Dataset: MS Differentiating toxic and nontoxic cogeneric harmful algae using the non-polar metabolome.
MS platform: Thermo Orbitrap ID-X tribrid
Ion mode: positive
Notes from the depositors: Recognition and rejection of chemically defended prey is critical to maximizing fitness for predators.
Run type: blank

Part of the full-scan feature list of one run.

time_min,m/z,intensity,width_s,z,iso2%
4.05,808.651,5.2e5,4,1,13
4.05,1026.320,2.5e5,3,1,64
4.05,485.468,6.4e4,10,-,-
4.05,490.869,4.9e4,2,-,-
4.06,1039.315,7.8e4,3,1,-
4.06,239.149,6.2e4,18,-,-
4.06,352.898,5.7e4,47,-,-
4.07,1025.300,2.9e5,4,1,74
4.07,247.167,1.7e5,28,-,-
4.07,1003.244,1.3e5,3,1,64
4.07,393.291,5.5e4,4,-,-
4.08,1194.818,3.2e5,4,1,29
4.08,647.693,1.1e5,8,1,-
4.08,678.676,8.3e4,7,1,-
4.08,1199.773,6.0e4,4,1,-
4.08,566.587,5.3e4,3,-,-
4.09,1222.849,8.9e4,3,1,-
4.09,1215.747,5.6e4,3,1,-
4.09,538.556,5.1e4,5,-,-
4.10,535.556,9.3e4,4,1,-
4.11,448.451,2.5e5,4,1,-
4.11,437.345,2.1e5,14,-,-
4.11,834.667,2.1e5,4,1,19
4.11,722.614,5.8e4,6,1,-
4.11,692.691,5.7e4,7,1,-
4.11,708.512,1.2e5,4,1,-
4.11,694.496,1.1e5,4,1,-
4.11,548.517,9.9e4,21,-,-
4.11,473.444,5.7e4,5,-,-
4.11,549.572,5.4e4,4,-,-
4.12,538.567,4.3e5,4,1,8
4.12,552.583,3.3e5,4,1,9
4.12,928.708,6.0e4,4,1,-
4.13,526.483,5.2e4,6,1,-
4.14,250.178,5.0e4,37,-,-
4.15,459.424,7.9e4,38,-,-
4.15,554.598,4.9e4,4,-,-
4.16,453.478,7.4e4,4,1,-
4.18,534.501,1.0e5,25,-,-
4.19,758.512,5.4e4,3,1,-
4.19,383.331,5.0e4,48,-,-
4.20,764.625,4.5e5,4,1,12
4.20,447.428,3.6e5,4,1,-
4.20,498.536,1.0e5,4,-,-
4.20,485.450,9.5e4,6,-,-
4.20,483.500,7.1e4,4,-,-
4.21,470.504,1.6e5,4,1,-
4.21,837.706,6.1e4,4,1,-
4.22,469.484,1.5e5,4,1,-
4.24,834.220,1.7e5,5,1,43
4.24,861.231,7.6e4,6,1,48
4.25,493.408,2.6e5,43,-,-
4.25,451.462,3.4e5,5,1,8
4.25,538.567,3.2e5,5,1,-
4.25,790.640,2.5e5,4,1,13
4.25,552.583,2.1e5,6,1,10
4.25,487.447,6.7e4,25,1,-
4.26,565.444,5.9e4,4,1,-
4.27,458.420,2.1e5,42,-,-
4.27,638.608,1.8e5,4,1,-
4.27,592.650,5.8e4,7,-,-
4.28,581.580,2.0e5,4,1,9
4.28,678.588,6.3e4,4,1,-
4.29,296.258,5.2e4,35,-,-
4.31,435.322,6.7e4,41,-,-
4.31,800.531,6.3e4,4,1,-
4.32,774.253,1.0e5,5,1,36
4.33,649.618,2.3e5,5,1,13
4.33,556.530,6.3e4,10,-,-
4.33,520.436,5.1e4,7,1,-
4.33,506.420,5.0e4,39,-,-
4.34,477.478,1.1e5,7,1,-
4.34,578.598,7.9e4,8,1,-
4.35,564.583,1.3e5,8,1,-
4.35,473.431,1.2e5,41,-,-
4.35,502.316,5.0e4,26,-,-
4.36,720.599,2.4e5,4,1,13
4.36,540.583,1.5e5,6,1,-
4.37,439.462,3.0e5,5,1,-
4.37,707.696,2.9e5,7,1,13
4.38,464.373,1.1e5,46,-,-
4.38,677.649,5.7e4,4,1,-
4.38,1058.292,5.3e4,6,1,75
4.40,596.609,1.8e5,4,1,9
4.40,610.624,1.3e5,5,1,14
4.40,554.562,7.9e4,4,1,-
4.40,531.486,7.3e4,6,-,-
4.41,509.504,1.5e5,4,1,-
4.41,719.750,1.1e5,8,1,-
4.41,194.118,9.5e4,80,-,-
4.42,746.614,1.3e5,4,1,12
4.42,794.713,6.0e4,5,1,-
4.43,808.729,5.2e4,4,1,-
4.44,540.535,1.6e5,7,1,-
4.46,884.843,1.5e5,4,1,25
4.47,279.159,2.0e5,42,-,-
4.48,480.396,7.9e4,40,-,-
4.48,924.734,6.4e4,8,-,-
4.50,634.562,6.3e4,5,1,-
4.52,803.543,1.0e5,40,-,-
4.52,471.452,7.3e4,43,-,-
4.53,479.392,4.5e5,42,-,-
4.53,783.575,6.8e4,40,-,-
4.53,566.352,5.2e4,4,-,-
4.54,653.457,6.4e4,5,-,-
4.54,564.354,5.4e4,4,-,-
4.54,302.144,5.0e4,44,-,-
4.55,676.572,9.6e4,5,1,-
4.55,681.528,7.1e4,4,1,-
4.56,1099.318,4.0e5,4,1,65
4.56,1113.334,8.0e4,4,1,72
4.57,1100.339,2.7e5,4,1,65
4.57,1077.263,1.2e5,4,1,76
4.57,1093.237,5.0e4,4,1,73
4.58,880.708,9.5e4,8,1,-
4.58,595.596,8.4e4,6,1,-
4.59,469.509,2.2e5,6,1,-
4.59,446.433,1.1e5,6,1,-
4.59,468.489,7.8e4,6,1,-
4.59,754.619,6.5e4,4,-,-
4.60,362.926,1.2e5,18,-,-
4.60,497.540,5.8e4,4,1,-
4.60,614.178,5.5e4,4,-,-
4.61,707.543,6.0e4,3,1,-
4.62,780.635,2.5e5,4,1,15
4.62,702.588,8.5e4,3,1,-
4.64,247.167,1.7e5,40,-,-
4.65,675.724,1.0e5,6,1,-
4.65,726.530,7.2e4,4,1,-
4.65,796.609,6.1e4,5,1,-
4.66,605.316,1.1e5,5,1,-
4.67,682.483,2.8e5,4,1,22
4.67,696.499,2.6e5,3,1,22
4.67,680.485,2.1e5,4,1,-
4.67,694.501,2.0e5,4,1,-
4.67,595.378,1.8e5,4,1,29
4.67,593.381,1.5e5,4,1,-
4.67,495.525,1.3e5,4,1,-
4.67,429.240,8.1e4,48,-,-
4.67,804.547,6.1e4,7,-,-
4.68,537.572,3.9e5,4,1,8
4.68,551.587,2.8e5,4,1,7
4.68,640.436,5.5e4,4,-,-
4.70,682.634,5.2e4,4,-,-
4.72,694.619,5.3e4,7,1,-
4.73,499.539,4.7e5,2,-,-
4.73,734.569,6.6e4,3,1,-
4.75,935.249,6.1e4,4,1,-
4.76,570.593,7.5e4,5,-,-
4.76,1002.781,6.2e4,6,-,-
4.76,211.194,5.3e4,21,-,-
4.77,511.531,5.2e5,5,1,-
4.77,908.239,1.8e5,4,1,-
4.77,837.686,7.5e4,4,-,-
4.77,1318.207,6.7e4,4,-,-
4.77,838.797,6.6e4,4,-,-
4.78,844.758,5.0e5,4,1,21
4.78,865.737,4.8e5,6,1,22
4.78,1380.401,3.6e5,3,1,59
4.78,790.813,1.7e5,4,-,-
4.78,1358.419,6.9e4,3,1,-
4.78,419.316,5.7e4,6,-,-
4.79,512.551,1.8e5,5,1,-
4.79,791.816,1.5e5,4,-,-
4.79,753.612,1.3e5,5,-,-
4.79,491.434,1.2e5,4,-,-
4.79,731.630,1.0e5,5,1,-
4.79,979.038,1.0e5,4,1,-
4.79,1084.844,6.0e4,6,-,-
4.79,658.541,5.2e4,4,-,-
4.79,566.889,4.9e4,16,-,-
4.79,910.236,1.2e5,4,1,-
4.79,637.502,1.0e5,3,-,-
4.79,582.630,7.5e4,4,1,-
4.79,336.326,5.7e4,4,-,-
4.80,551.588,6.1e4,2,-,-
4.80,902.938,5.0e4,4,-,-
4.81,931.964,2.9e5,4,1,-
4.81,1217.045,2.3e5,4,1,37
4.81,836.682,1.3e5,9,-,-
4.81,1019.069,9.2e4,3,-,-
4.81,552.583,8.8e4,6,-,-
4.81,1591.381,7.6e4,2,-,-
4.81,722.505,6.0e4,5,-,-
4.83,450.467,4.2e5,4,1,-
4.83,524.551,2.9e5,5,1,-
4.83,752.661,6.8e4,7,-,-
4.83,171.149,6.0e4,7,-,-
4.84,1163.922,2.6e5,3,1,-
4.84,1229.045,1.9e5,4,-,-
4.84,523.531,1.4e5,6,1,-
4.84,607.383,8.9e4,3,-,-
4.84,384.347,8.0e4,4,-,-
4.84,594.630,7.1e4,3,-,-
4.84,220.935,6.8e4,4,-,-
4.84,508.582,5.6e4,7,-,-
4.84,647.416,5.0e4,6,-,-
4.85,722.527,3.8e5,5,1,20
4.85,1075.713,3.0e5,6,-,-
4.85,1230.048,2.5e5,3,1,-
4.85,173.449,2.3e5,3,-,-
4.85,792.606,2.1e5,4,1,-
4.85,963.587,1.4e5,4,1,-
4.85,1077.719,9.2e4,4,-,-
4.85,1244.064,8.6e4,3,-,-
4.85,1383.954,5.1e4,4,-,-
4.85,283.175,5.0e4,8,-,-
4.86,1398.989,3.7e5,4,1,51
4.86,701.410,3.5e5,4,1,-
4.86,173.448,2.0e5,6,-,-
4.86,694.496,1.9e5,4,1,-
4.86,1369.938,1.9e5,3,-,-
4.86,706.496,1.4e5,3,-,-
4.86,1070.756,1.3e5,4,1,-
4.86,438.467,1.2e5,6,-,-
4.86,1056.747,1.2e5,5,-,-
4.86,821.411,1.1e5,4,-,-
4.86,780.569,1.1e5,4,-,-
4.86,749.539,8.4e4,6,-,-
4.86,356.909,7.2e4,13,-,-
4.86,472.902,7.0e4,11,-,-
4.86,280.162,6.6e4,5,-,-
4.86,794.585,5.4e4,5,-,-
4.87,791.549,1.5e5,6,1,-
4.87,476.483,8.2e4,4,-,-
4.87,910.616,7.6e4,7,-,-
4.87,1851.425,6.1e4,10,-,-
4.87,608.877,5.1e4,5,-,-
4.88,1076.716,2.3e5,6,-,-
4.88,777.569,9.3e4,6,-,-
4.88,753.423,7.4e4,3,-,-
4.88,580.603,5.3e4,4,-,-
4.89,1055.744,1.4e5,6,-,-
4.89,909.613,7.1e4,6,-,-
4.89,432.238,6.4e4,4,-,-
4.90,555.602,3.7e5,4,-,-
4.90,290.269,7.2e4,29,-,-
4.90,650.681,5.4e4,3,-,-
4.90,958.755,7.8e4,3,1,-
4.90,1136.875,6.4e4,6,-,-
4.91,1040.818,1.4e5,5,1,-
4.91,1134.309,8.2e4,3,1,-
4.91,278.893,6.5e4,4,-,-
4.91,425.447,5.4e4,12,-,-
4.91,738.588,5.2e4,3,-,-
4.92,1132.310,6.8e4,7,1,-
4.93,848.272,1.2e5,6,1,-
4.93,875.283,5.3e4,3,-,-
4.93,793.660,4.9e4,7,-,-
4.95,726.433,8.6e4,6,1,49
4.95,740.449,6.5e4,6,1,49
4.95,639.328,5.2e4,6,-,-
4.97,479.392,4.0e5,7,-,-
4.97,568.605,1.6e5,2,-,-
4.97,810.703,5.3e4,6,1,-
4.98,792.656,7.7e4,7,-,-
4.99,552.583,8.3e4,6,1,-
4.99,537.547,6.4e4,4,1,-
4.99,352.898,5.5e4,46,-,-
4.99,609.611,5.0e4,8,1,-
5.00,501.475,3.3e5,5,1,6
5.00,524.551,2.5e5,6,1,-
5.00,523.531,1.3e5,6,1,-
5.00,818.672,7.5e4,4,1,-
5.02,438.467,6.5e4,5,1,-
5.04,666.640,1.1e5,5,1,-
5.05,1092.849,6.4e4,7,1,-
5.06,996.792,2.0e5,4,1,21
5.07,437.345,2.4e5,35,-,-
5.07,914.729,5.0e4,5,1,-
5.08,868.745,5.7e4,4,1,23
5.09,677.649,8.6e4,6,1,-
5.11,696.650,4.7e5,4,1,14
5.12,1022.808,6.1e4,8,1,24
5.13,1174.358,2.3e5,4,1,82
5.13,1151.282,1.4e5,4,1,86
5.13,1167.256,5.5e4,4,1,92
5.14,1173.337,4.2e5,4,1,99
5.14,1187.353,8.8e4,5,1,90
5.17,747.782,1.1e5,7,1,-
5.20,1048.823,1.0e5,6,1,21
5.22,952.766,2.7e5,5,1,17
5.22,554.598,2.5e5,6,1,9
5.22,467.493,2.5e5,5,1,-
5.22,568.614,1.7e5,6,1,-
5.26,978.781,9.2e4,7,1,-
5.26,610.625,8.0e4,4,1,-
5.26,581.573,5.7e4,7,-,-
5.26,870.703,5.2e4,3,1,-
5.26,764.661,5.0e4,3,1,-
5.28,1022.808,5.3e4,7,-,-
5.28,173.449,5.1e4,10,-,-
5.30,912.874,1.6e5,6,1,31
5.30,603.521,1.1e5,2,1,-
5.31,602.518,4.2e5,4,1,6
5.31,515.413,2.5e5,4,1,-
5.31,616.533,1.9e5,4,1,-
5.31,927.672,1.1e5,4,1,20
5.31,408.308,7.9e4,39,-,-
5.32,553.369,7.2e4,4,1,-
5.32,662.593,6.1e4,5,1,-
5.32,1010.808,5.4e4,4,1,-
5.33,568.566,9.8e4,7,1,-
5.34,703.755,4.8e5,5,1,10
5.34,1009.268,1.4e5,5,1,60
5.35,982.257,1.5e5,10,-,-
5.35,1004.797,1.3e5,7,1,15
5.35,984.256,7.2e4,12,-,-
5.40,908.740,3.3e5,4,1,16
5.41,983.258,9.7e4,9,-,-
5.44,194.118,8.1e4,45,-,-
5.46,553.603,4.6e5,6,-,-
5.46,497.540,1.6e5,6,1,-
5.46,934.755,1.0e5,8,1,-
5.47,496.520,5.9e4,6,1,-
5.48,966.781,6.4e4,5,1,-
5.49,554.606,1.9e5,7,1,-
5.49,474.465,7.1e4,6,1,-
5.50,1206.329,6.2e4,7,1,-
5.51,720.635,6.8e4,4,1,-
5.52,960.771,1.8e5,6,1,18
5.52,710.515,7.3e4,4,1,39
5.53,724.530,5.1e4,6,1,28
5.54,478.498,4.1e5,4,1,5
5.54,579.619,1.2e5,4,1,-
5.54,578.660,7.5e4,5,1,-
5.55,565.603,1.7e5,5,1,-
5.58,437.345,2.2e5,19,-,-
5.58,922.291,1.4e5,4,1,55
5.58,949.302,5.2e4,4,1,54
5.59,864.713,3.3e5,5,1,17
5.59,570.616,7.6e4,9,-,-
5.62,1112.876,7.6e4,4,1,-
5.63,890.729,1.4e5,7,1,-
5.63,618.567,9.3e4,4,1,-
5.64,526.550,2.3e5,3,-,-
5.64,539.562,2.3e5,7,-,-
5.64,873.797,7.0e4,5,-,-
5.65,528.574,9.7e4,7,-,-
5.65,556.605,6.6e4,7,-,-
5.66,922.756,1.1e5,4,1,-
5.66,540.889,6.3e4,62,-,-
5.66,414.868,5.1e4,45,-,-
5.67,571.624,1.1e5,4,-,-
5.67,597.648,8.4e4,4,-,-
5.68,226.951,2.6e5,162,-,-
5.68,540.566,7.8e4,8,-,-
5.68,432.388,6.0e4,25,-,-
5.69,983.993,2.2e5,7,1,29
5.69,714.588,1.5e5,6,1,-
5.69,1024.824,8.8e4,5,1,-
5.69,164.921,6.2e4,19,-,-
5.70,478.498,1.6e5,4,-,-
5.70,988.027,1.3e5,4,1,-
5.70,173.448,1.1e5,6,-,-
5.70,665.533,8.6e4,7,-,-
5.70,818.844,8.6e4,7,1,-
5.70,866.771,5.4e4,4,-,-
5.70,598.625,4.9e4,8,-,-
5.70,472.902,4.9e4,8,-,-
5.71,1063.131,3.8e5,7,1,24
5.71,529.507,1.7e5,4,1,-
5.71,552.583,1.6e5,4,1,-
5.71,1225.300,1.5e5,4,-,-
5.71,1075.132,1.3e5,4,1,-
5.71,1089.147,9.2e4,3,1,-
5.71,540.583,8.1e4,7,-,-
5.71,1261.371,7.5e4,5,-,-
5.71,551.562,6.8e4,5,-,-
5.71,759.661,6.7e4,4,1,87
5.71,565.603,6.6e4,4,-,-
5.71,908.818,5.8e4,4,1,-
5.71,519.465,5.7e4,8,-,-
5.72,871.786,2.8e5,9,1,22
5.72,893.768,2.6e5,8,1,27
5.72,596.645,2.6e5,8,1,14
5.72,1248.377,2.2e5,4,1,95
5.72,1226.301,1.8e5,4,1,56
5.72,424.897,1.0e5,101,-,-
5.72,1262.372,9.8e4,4,1,67
5.72,551.551,9.0e4,4,1,-
5.72,781.643,7.0e4,8,-,-
5.72,580.614,6.9e4,5,-,-
5.72,1247.356,4.2e5,5,1,73
5.72,916.745,2.0e5,7,1,-
5.72,638.656,1.1e5,7,1,-
5.72,173.449,1.1e5,7,-,-
5.72,652.672,8.2e4,4,1,-
5.73,1252.375,7.3e4,4,1,-
5.73,1241.275,6.6e4,4,1,78
5.74,466.498,4.9e4,7,-,-
5.75,660.577,1.2e5,7,1,-
5.77,1068.849,1.0e5,4,1,22
5.78,676.609,5.8e4,6,-,-
5.79,820.687,2.7e5,4,1,12
5.80,498.901,8.4e4,118,-,-
5.83,1086.323,5.8e4,4,1,58
5.84,980.797,1.2e5,6,1,24
5.84,847.706,5.5e4,8,-,-
5.85,878.729,1.1e5,5,1,16
